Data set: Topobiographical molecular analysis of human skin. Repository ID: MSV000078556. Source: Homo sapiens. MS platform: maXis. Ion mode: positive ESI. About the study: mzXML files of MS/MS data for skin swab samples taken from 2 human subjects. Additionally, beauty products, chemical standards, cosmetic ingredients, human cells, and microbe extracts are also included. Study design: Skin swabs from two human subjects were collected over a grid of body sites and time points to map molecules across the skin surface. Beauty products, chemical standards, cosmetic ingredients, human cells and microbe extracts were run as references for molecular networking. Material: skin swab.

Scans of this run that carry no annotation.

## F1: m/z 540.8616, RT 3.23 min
1) 133.0857 = 160
2) 155.0682 = 90
3) 217.1012 = 73
4) 261.1321 = 106
5) 305.1590 = 72
6) 349.1829 = 131
7) 393.2069 = 131
8) 437.2361 = 166
9) 481.2599 = 99
10) 523.3038 = 159
11) 523.8056 = 155
12) 524.3071 = 72
13) 531.8157 = 657
14) 532.3182 = 479
15) 532.8240 = 149
16) 534.2965 = 999
17) 534.7964 = 399
18) 535.2975 = 160

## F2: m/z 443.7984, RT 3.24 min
1) 111.0431 = 51
2) 133.0864 = 96
3) 177.1107 = 97
4) 252.1248 = 66
5) 274.1391 = 51
6) 296.1506 = 82
7) 318.1668 = 50
8) 340.1798 = 47
9) 391.1946 = 45
10) 426.2474 = 325
11) 426.7478 = 133
12) 427.2507 = 50
13) 434.7595 = 654
14) 435.2616 = 310
15) 435.7635 = 133
16) 437.2380 = 999
17) 437.7388 = 353
18) 438.2402 = 117

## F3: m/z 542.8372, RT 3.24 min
1) 133.0851 = 503
2) 181.0500 = 451
3) 195.1228 = 226
4) 243.1243 = 160
5) 343.1007 = 341
6) 360.2064 = 160
7) 437.2362 = 178
8) 523.3021 = 299
9) 523.8083 = 207
10) 527.1782 = 169
11) 531.8159 = 489
12) 532.3192 = 421
13) 534.2931 = 999
14) 534.7955 = 491
15) 535.3000 = 191
16) 540.3301 = 346
17) 540.8307 = 397
18) 541.3301 = 179

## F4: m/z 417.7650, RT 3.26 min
1) 133.0852 = 999
2) 166.0898 = 267
3) 177.1120 = 631
4) 188.1039 = 388
5) 210.1164 = 419
6) 221.1368 = 553
7) 232.1284 = 471
8) 233.0772 = 285
9) 243.1499 = 235
10) 254.1420 = 523
11) 265.1634 = 246
12) 276.1540 = 288
13) 406.2486 = 779
14) 406.7479 = 820
15) 407.2539 = 348
16) 414.7610 = 461
17) 415.2617 = 496
18) 415.7649 = 329

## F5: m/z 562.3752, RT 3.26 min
1) 133.0860 = 286
2) 217.1034 = 67
3) 261.1282 = 94
4) 349.1826 = 153
5) 393.2091 = 110
6) 394.2076 = 71
7) 437.2363 = 144
8) 542.2741 = 82
9) 545.3176 = 214
10) 545.8228 = 123
11) 546.3223 = 76
12) 553.8301 = 863
13) 554.3317 = 519
14) 554.8349 = 209
15) 555.3286 = 109
16) 556.3088 = 999
17) 556.8091 = 355
18) 557.3102 = 177

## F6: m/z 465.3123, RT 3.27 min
1) 122.0647 = 29
2) 133.0858 = 127
3) 177.1125 = 58
4) 296.1533 = 30
5) 305.1555 = 30
6) 318.1674 = 34
7) 340.1780 = 30
8) 349.1826 = 45
9) 437.2347 = 52
10) 448.2592 = 239
11) 448.7618 = 86
12) 449.2622 = 46
13) 456.7729 = 959
14) 457.2744 = 500
15) 457.7756 = 132
16) 459.2509 = 999
17) 459.7518 = 414
18) 460.2536 = 85

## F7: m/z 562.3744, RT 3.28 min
1) 133.0861 = 171
2) 155.0703 = 100
3) 177.1086 = 83
4) 217.1038 = 85
5) 261.1292 = 135
6) 305.1574 = 89
7) 349.1801 = 99
8) 393.2099 = 188
9) 437.2377 = 132
10) 481.2607 = 108
11) 545.3164 = 132
12) 545.8178 = 103
13) 553.8305 = 927
14) 554.3304 = 651
15) 554.8325 = 142
16) 556.3083 = 999
17) 556.8098 = 310
18) 557.3112 = 196

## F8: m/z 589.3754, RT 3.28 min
1) 133.0860 = 274
2) 177.1130 = 76
3) 217.1060 = 63
4) 239.1486 = 66
5) 283.1747 = 105
6) 349.1842 = 76
7) 375.2028 = 74
8) 393.2076 = 75
9) 437.2344 = 75
10) 481.2635 = 91
11) 578.3212 = 793
12) 578.8237 = 405
13) 579.3218 = 181
14) 579.8179 = 77
15) 586.3040 = 251
16) 586.8323 = 999
17) 587.3343 = 741
18) 587.8356 = 337

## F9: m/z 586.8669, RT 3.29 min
1) 133.0857 = 190
2) 177.1123 = 84
3) 261.1324 = 123
4) 305.1576 = 110
5) 349.1854 = 103
6) 393.2096 = 137
7) 437.2362 = 176
8) 567.3306 = 209
9) 567.8309 = 124
10) 575.8433 = 765
11) 576.3453 = 477
12) 576.8469 = 180
13) 578.3215 = 999
14) 578.8250 = 710
15) 579.3253 = 235
16) 584.3580 = 750
17) 584.8594 = 539
18) 585.3602 = 187

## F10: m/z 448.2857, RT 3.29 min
1) 133.0860 = 332
2) 177.1120 = 244
3) 219.1232 = 104
4) 241.1363 = 128
5) 263.1491 = 115
6) 285.1621 = 156
7) 307.1758 = 142
8) 428.2599 = 135
9) 428.7627 = 124
10) 436.7766 = 236
11) 437.2365 = 145
12) 437.2772 = 191
13) 437.7782 = 117
14) 439.2539 = 999
15) 439.7535 = 593
16) 440.2547 = 113
17) 445.2893 = 141
18) 445.7919 = 131

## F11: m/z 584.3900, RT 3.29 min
1) 133.0857 = 171
2) 195.1197 = 70
3) 217.1049 = 58
4) 261.1314 = 120
5) 305.1553 = 94
6) 349.1822 = 87
7) 393.2095 = 175
8) 437.2353 = 156
9) 481.2658 = 156
10) 567.3323 = 104
11) 567.8337 = 155
12) 568.3301 = 79
13) 575.8441 = 811
14) 576.3461 = 487
15) 576.8455 = 182
16) 578.3225 = 999
17) 578.8234 = 351
18) 579.3252 = 163

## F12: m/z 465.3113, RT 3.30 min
1) 99.0417 = 78
2) 111.0426 = 91
3) 133.0839 = 134
4) 134.0874 = 74
5) 261.1299 = 62
6) 293.6791 = 67
7) 393.2054 = 121
8) 448.2630 = 240
9) 448.7624 = 166
10) 456.7712 = 745
11) 457.2734 = 412
12) 457.7745 = 105
13) 458.2813 = 93
14) 459.2534 = 999
15) 459.7504 = 505
16) 460.2517 = 69
17) 462.3316 = 66
18) 463.7720 = 74

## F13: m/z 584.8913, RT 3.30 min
1) 133.0865 = 166
2) 134.0887 = 48
3) 177.1136 = 52
4) 261.1309 = 107
5) 305.1572 = 114
6) 349.1823 = 143
7) 393.2107 = 128
8) 437.2356 = 153
9) 481.2644 = 83
10) 525.2901 = 52
11) 567.3312 = 161
12) 567.8334 = 49
13) 575.8441 = 618
14) 576.3458 = 452
15) 576.8471 = 256
16) 578.3223 = 999
17) 578.8232 = 461
18) 579.3255 = 196

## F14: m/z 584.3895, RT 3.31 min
1) 111.0431 = 91
2) 133.0865 = 202
3) 261.1308 = 155
4) 287.1488 = 81
5) 305.1596 = 169
6) 349.1815 = 221
7) 393.2100 = 215
8) 437.2379 = 188
9) 481.2599 = 166
10) 564.2911 = 90
11) 567.3311 = 134
12) 567.8288 = 185
13) 575.8436 = 942
14) 576.3432 = 554
15) 576.8474 = 192
16) 578.3207 = 999
17) 578.8247 = 674
18) 579.3267 = 161

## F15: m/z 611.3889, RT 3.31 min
1) 133.0861 = 453
2) 177.1121 = 124
3) 239.1478 = 152
4) 261.1316 = 90
5) 287.1484 = 153
6) 327.1989 = 124
7) 331.1749 = 91
8) 349.1839 = 109
9) 393.2115 = 114
10) 419.2267 = 94
11) 600.3355 = 540
12) 600.8337 = 354
13) 601.3400 = 215
14) 601.8357 = 110
15) 608.3156 = 542
16) 608.8441 = 932
17) 609.3484 = 999
18) 609.8495 = 374

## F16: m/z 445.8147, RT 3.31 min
1) 133.0855 = 303
2) 177.1124 = 97
3) 254.1456 = 94
4) 265.1631 = 58
5) 276.1559 = 74
6) 295.6864 = 90
7) 331.1730 = 53
8) 428.2639 = 114
9) 428.7645 = 102
10) 429.2666 = 89
11) 436.7746 = 999
12) 437.2341 = 114
13) 437.2754 = 242
14) 437.7463 = 67
15) 437.7774 = 141
16) 439.2528 = 711
17) 439.7521 = 226
18) 440.2537 = 58

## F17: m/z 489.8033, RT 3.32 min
1) 133.0860 = 156
2) 177.1117 = 86
3) 349.1796 = 60
4) 391.1953 = 72
5) 393.2101 = 73
6) 435.2196 = 52
7) 437.2346 = 116
8) 470.2726 = 118
9) 470.7756 = 77
10) 478.7852 = 684
11) 479.2866 = 367
12) 479.7884 = 205
13) 481.2640 = 999
14) 481.7653 = 472
15) 482.2675 = 171
16) 487.2985 = 495
17) 487.7992 = 337
18) 488.3013 = 145

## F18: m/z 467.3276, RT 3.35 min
1) 133.1207 = 187
2) 166.1292 = 48
3) 177.1586 = 136
4) 188.1532 = 47
5) 243.2133 = 48
6) 254.2119 = 56
7) 298.2483 = 60
8) 320.2617 = 48
9) 436.8842 = 50
10) 450.3948 = 154
11) 450.8950 = 121
12) 456.8912 = 130
13) 458.9106 = 999
14) 459.4116 = 482
15) 459.9083 = 78
16) 461.3884 = 730
17) 461.8869 = 282
18) 462.3914 = 92

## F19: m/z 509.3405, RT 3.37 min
1) 133.0857 = 111
2) 177.1115 = 154
3) 274.1384 = 80
4) 318.1687 = 93
5) 349.1847 = 68
6) 393.2111 = 81
7) 435.2177 = 83
8) 437.2357 = 70
9) 478.7895 = 81
10) 479.2432 = 78
11) 481.2634 = 75
12) 492.2858 = 174
13) 492.7896 = 81
14) 500.7977 = 999
15) 501.2991 = 468
16) 501.8026 = 139
17) 503.2762 = 683
18) 503.7783 = 447

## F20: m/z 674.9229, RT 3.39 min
1) 133.0861 = 312
2) 243.1223 = 124
3) 261.1303 = 126
4) 305.1554 = 101
5) 349.1824 = 150
6) 393.2093 = 123
7) 437.2355 = 208
8) 481.2644 = 167
9) 525.2852 = 199
10) 569.3168 = 84
11) 655.3858 = 75
12) 663.8964 = 434
13) 664.3990 = 228
14) 666.3742 = 270
15) 666.8746 = 205
16) 672.4103 = 999
17) 672.9103 = 750
18) 673.4123 = 427

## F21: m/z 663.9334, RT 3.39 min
1) 133.0850 = 999
2) 239.1478 = 325
3) 283.1751 = 345
4) 305.1576 = 351
5) 331.1741 = 275
6) 349.1852 = 293
7) 375.2017 = 247
8) 393.2104 = 282
9) 437.2371 = 447
10) 481.2639 = 431
11) 525.2916 = 257
12) 655.3835 = 454
13) 655.8862 = 512
14) 660.3368 = 255
15) 660.8601 = 507
16) 661.3341 = 315
17) 662.3379 = 260
18) 662.3739 = 361

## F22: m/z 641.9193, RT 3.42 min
1) 111.0425 = 130
2) 133.0859 = 749
3) 177.1110 = 254
4) 221.1389 = 134
5) 261.1301 = 130
6) 283.1726 = 143
7) 305.1559 = 187
8) 327.2010 = 127
9) 349.1847 = 231
10) 393.2119 = 246
11) 437.2355 = 231
12) 481.2618 = 285
13) 525.2911 = 206
14) 569.3169 = 238
15) 633.3703 = 999
16) 633.8737 = 332
17) 634.3740 = 165
18) 640.3487 = 147

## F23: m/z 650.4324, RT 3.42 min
1) 133.0857 = 577
2) 177.1115 = 211
3) 217.1050 = 128
4) 239.1489 = 115
5) 261.1297 = 205
6) 305.1580 = 141
7) 349.1850 = 123
8) 375.2030 = 123
9) 393.2083 = 265
10) 437.2347 = 468
11) 481.2627 = 379
12) 525.2888 = 218
13) 641.8842 = 999
14) 642.3837 = 685
15) 642.8871 = 234
16) 644.3595 = 625
17) 644.8611 = 301
18) 645.3666 = 145

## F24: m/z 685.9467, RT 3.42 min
1) 133.0858 = 999
2) 177.1137 = 398
3) 239.1466 = 240
4) 243.1229 = 228
5) 305.1583 = 274
6) 349.1845 = 208
7) 393.2117 = 274
8) 437.2349 = 466
9) 481.2640 = 240
10) 525.2905 = 235
11) 663.3339 = 267
12) 677.3888 = 412
13) 677.9014 = 555
14) 682.3417 = 259
15) 682.8623 = 533
16) 683.3638 = 378
17) 683.8758 = 332
18) 684.3793 = 373

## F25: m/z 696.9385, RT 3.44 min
1) 131.0709 = 161
2) 133.0859 = 587
3) 177.1115 = 315
4) 239.1508 = 190
5) 283.1758 = 158
6) 305.1583 = 219
7) 327.2003 = 156
8) 331.1750 = 176
9) 349.1823 = 209
10) 393.2115 = 217
11) 437.2367 = 213
12) 481.2648 = 210
13) 613.3412 = 152
14) 685.9073 = 349
15) 688.8901 = 173
16) 694.4222 = 999
17) 694.9243 = 825
18) 695.4265 = 500

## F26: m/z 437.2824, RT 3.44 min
1) 131.0695 = 161
2) 133.0857 = 999
3) 151.0972 = 300
4) 177.1117 = 891
5) 195.1214 = 161
6) 219.1241 = 141
7) 239.1484 = 460
8) 243.1236 = 170
9) 249.1404 = 114
10) 265.1637 = 198
11) 283.1737 = 550
12) 287.1498 = 214
13) 294.1690 = 196
14) 327.2014 = 392
15) 349.2051 = 114
16) 371.2241 = 611
17) 415.2567 = 403
18) 430.2425 = 114

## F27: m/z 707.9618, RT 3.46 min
1) 133.0862 = 999
2) 177.1108 = 426
3) 221.1362 = 171
4) 283.1809 = 178
5) 287.1516 = 205
6) 305.1567 = 227
7) 331.1759 = 205
8) 343.1043 = 205
9) 393.2105 = 213
10) 437.2404 = 245
11) 525.2844 = 202
12) 699.4075 = 565
13) 699.9084 = 267
14) 704.3545 = 560
15) 704.8765 = 474
16) 705.3823 = 477
17) 705.8915 = 519
18) 706.3871 = 267

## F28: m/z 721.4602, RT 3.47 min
1) 133.0859 = 327
2) 177.1124 = 176
3) 239.1501 = 115
4) 283.1744 = 106
5) 327.2010 = 111
6) 349.1847 = 70
7) 371.2268 = 74
8) 393.2120 = 82
9) 437.2378 = 87
10) 463.2536 = 73
11) 481.2606 = 171
12) 525.2855 = 86
13) 710.4012 = 124
14) 710.9047 = 135
15) 718.3815 = 258
16) 718.9118 = 999
17) 719.4142 = 855
18) 719.9156 = 377

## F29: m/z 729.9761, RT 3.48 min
1) 111.0439 = 186
2) 133.0857 = 999
3) 177.1127 = 557
4) 261.1295 = 228
5) 349.1852 = 335
6) 375.2079 = 216
7) 419.2275 = 179
8) 437.2308 = 433
9) 481.2628 = 399
10) 507.2787 = 188
11) 525.2909 = 269
12) 699.8839 = 199
13) 721.4232 = 277
14) 726.3660 = 356
15) 726.9018 = 421
16) 727.3940 = 201
17) 727.9106 = 342
18) 728.4142 = 226

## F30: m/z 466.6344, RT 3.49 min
1) 111.0429 = 136
2) 133.0860 = 999
3) 177.1118 = 377
4) 195.1227 = 270
5) 221.1381 = 235
6) 239.1490 = 219
7) 243.1225 = 164
8) 283.1737 = 296
9) 299.1750 = 139
10) 313.8517 = 229
11) 327.2018 = 334
12) 371.2274 = 290
13) 375.1980 = 108
14) 387.2257 = 113
15) 415.2519 = 287
16) 451.9296 = 185
17) 452.2643 = 137
18) 459.2786 = 301
